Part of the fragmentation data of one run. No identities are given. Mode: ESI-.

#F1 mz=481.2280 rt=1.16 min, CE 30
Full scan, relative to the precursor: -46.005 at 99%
302.190, 58
290.056, 53
235.972, 55
230.779, 62
70.072, 61
61.988, 100

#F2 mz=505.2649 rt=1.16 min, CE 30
488.027, 62
487.029, 100
245.823, 48
99.045, 57
87.009, 55
61.989, 60
59.014, 60
57.035, 48

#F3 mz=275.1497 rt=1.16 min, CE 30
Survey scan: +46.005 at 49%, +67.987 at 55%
275.152, 100
258.889, 26
252.869, 29
143.071, 30
99.046, 28
59.014, 97

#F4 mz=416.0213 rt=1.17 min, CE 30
208.637, 8
201.449, 7
117.359, 7
99.046, 7
81.757, 7
68.793, 8
59.014, 100

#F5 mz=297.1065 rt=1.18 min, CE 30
215.094, 65
163.034, 69
121.030, 100
59.014, 68
57.034, 67

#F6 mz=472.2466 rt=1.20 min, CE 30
59.014, 100

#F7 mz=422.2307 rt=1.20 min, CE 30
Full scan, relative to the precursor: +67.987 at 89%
422.228, 100
363.474, 43
132.522, 44
61.988, 85
59.771, 40
52.611, 48

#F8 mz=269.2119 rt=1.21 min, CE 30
269.213, 100
143.072, 13

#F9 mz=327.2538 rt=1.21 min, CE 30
327.257, 100
309.245, 21
256.238, 14
193.767, 15
126.075, 14
87.010, 15
59.014, 46

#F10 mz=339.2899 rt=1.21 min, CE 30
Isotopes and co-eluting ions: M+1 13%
339.293, 100
220.176, 6
59.014, 8

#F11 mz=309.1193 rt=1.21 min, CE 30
291.091, 78
249.099, 17
207.815, 6
59.014, 100

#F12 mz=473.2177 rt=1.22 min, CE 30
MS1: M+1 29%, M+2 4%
59.014, 100

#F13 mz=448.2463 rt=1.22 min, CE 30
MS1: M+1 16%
448.247, 100
374.214, 6
226.009, 12
225.009, 11
171.006, 24
152.995, 18
78.959, 10
61.988, 94
59.014, 5

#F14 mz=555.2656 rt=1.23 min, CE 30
495.335, 79
381.887, 58
105.887, 49
75.971, 53
61.988, 100

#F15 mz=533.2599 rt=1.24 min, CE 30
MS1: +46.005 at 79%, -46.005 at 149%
424.677, 68
410.433, 70
181.000, 66
143.072, 94
61.988, 78
59.014, 100

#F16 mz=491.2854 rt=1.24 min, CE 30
445.706, 27
411.217, 34
143.071, 32
97.066, 40
87.009, 37
61.989, 39
59.014, 100

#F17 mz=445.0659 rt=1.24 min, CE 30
427.053, 14
385.178, 24
355.168, 39
353.038, 6
284.974, 5
59.014, 100

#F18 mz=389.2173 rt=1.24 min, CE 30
149.784, 13
87.009, 37
71.436, 12
62.463, 13
59.014, 100

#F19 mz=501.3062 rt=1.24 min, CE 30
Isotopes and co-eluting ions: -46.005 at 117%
353.035, 87
287.206, 43
284.975, 79
113.060, 47
87.009, 100
61.988, 87
59.014, 85

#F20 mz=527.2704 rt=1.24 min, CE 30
237.937, 42
87.009, 38
61.988, 100
59.014, 49

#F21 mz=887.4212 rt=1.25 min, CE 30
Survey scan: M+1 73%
391.043, 87
307.116, 90
240.682, 100
172.056, 92
112.222, 85
108.372, 75

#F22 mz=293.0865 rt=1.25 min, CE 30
233.103, 82
217.073, 4
59.014, 100

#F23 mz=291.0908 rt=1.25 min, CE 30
291.091, 100
151.918, 40
63.040, 38
59.014, 49

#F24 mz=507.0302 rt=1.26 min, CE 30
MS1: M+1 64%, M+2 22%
387.835, 7
367.090, 8
284.975, 100
279.883, 7
270.800, 8
138.821, 6
121.030, 12
113.061, 7
61.988, 16

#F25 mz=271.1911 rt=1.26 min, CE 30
271.194, 100
267.919, 57
87.009, 88
59.014, 75

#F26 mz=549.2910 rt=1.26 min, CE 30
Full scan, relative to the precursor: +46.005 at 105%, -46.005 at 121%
195.659, 53
119.938, 55
76.514, 52
61.988, 100

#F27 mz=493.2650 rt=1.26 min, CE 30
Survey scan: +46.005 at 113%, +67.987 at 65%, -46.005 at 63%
141.982, 35
61.988, 100
59.014, 37
55.931, 34

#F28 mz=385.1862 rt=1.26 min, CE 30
367.090, 51
293.071, 57
278.008, 25
147.062, 27
125.926, 23
79.923, 24
59.014, 100

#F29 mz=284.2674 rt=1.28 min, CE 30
284.268, 100
242.018, 9
97.066, 9

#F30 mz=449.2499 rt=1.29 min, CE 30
392.227, 16
227.006, 34
225.007, 40
91.111, 14
61.988, 100

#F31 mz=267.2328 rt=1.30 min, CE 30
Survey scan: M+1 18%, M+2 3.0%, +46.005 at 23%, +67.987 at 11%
267.233, 100
60.051, 4

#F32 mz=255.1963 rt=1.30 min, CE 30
255.260, 2
255.233, 100
255.198, 10
255.162, 2
255.123, 1

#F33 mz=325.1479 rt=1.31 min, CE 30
177.960, 17
177.941, 17
177.096, 100

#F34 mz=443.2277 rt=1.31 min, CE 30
114.040, 32
88.945, 27
87.009, 31
59.014, 100

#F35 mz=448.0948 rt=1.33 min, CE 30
226.007, 8
225.008, 10
61.988, 100
59.014, 7

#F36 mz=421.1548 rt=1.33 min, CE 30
367.090, 100
113.061, 38
93.858, 29
80.965, 43
59.014, 38

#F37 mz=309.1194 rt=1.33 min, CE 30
291.093, 100
243.918, 34
230.245, 37
59.014, 50

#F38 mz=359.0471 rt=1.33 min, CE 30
299.028, 28
87.008, 12
59.014, 100

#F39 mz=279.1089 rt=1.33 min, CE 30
117.993, 73
107.467, 100
75.227, 67

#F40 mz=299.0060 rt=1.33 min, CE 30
282.996, 21
224.276, 11
217.003, 100
215.875, 9
153.850, 11
59.014, 22

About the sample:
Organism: Caenorhabditis elegans
Mass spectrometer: Thermo Orbitrap ID-X Tribrid
Study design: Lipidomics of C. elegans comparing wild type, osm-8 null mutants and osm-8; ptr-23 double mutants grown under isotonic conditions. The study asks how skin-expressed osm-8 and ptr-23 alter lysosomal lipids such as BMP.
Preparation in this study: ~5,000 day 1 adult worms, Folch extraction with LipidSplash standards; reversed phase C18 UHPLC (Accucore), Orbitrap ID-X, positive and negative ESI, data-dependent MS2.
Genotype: wild type
Method: negative mode lipidomics, C18
Medium: NGM plates with OP50, 51 mM NaCl
Time: day 1 adult
Material: whole worms (day 1 adults)
Data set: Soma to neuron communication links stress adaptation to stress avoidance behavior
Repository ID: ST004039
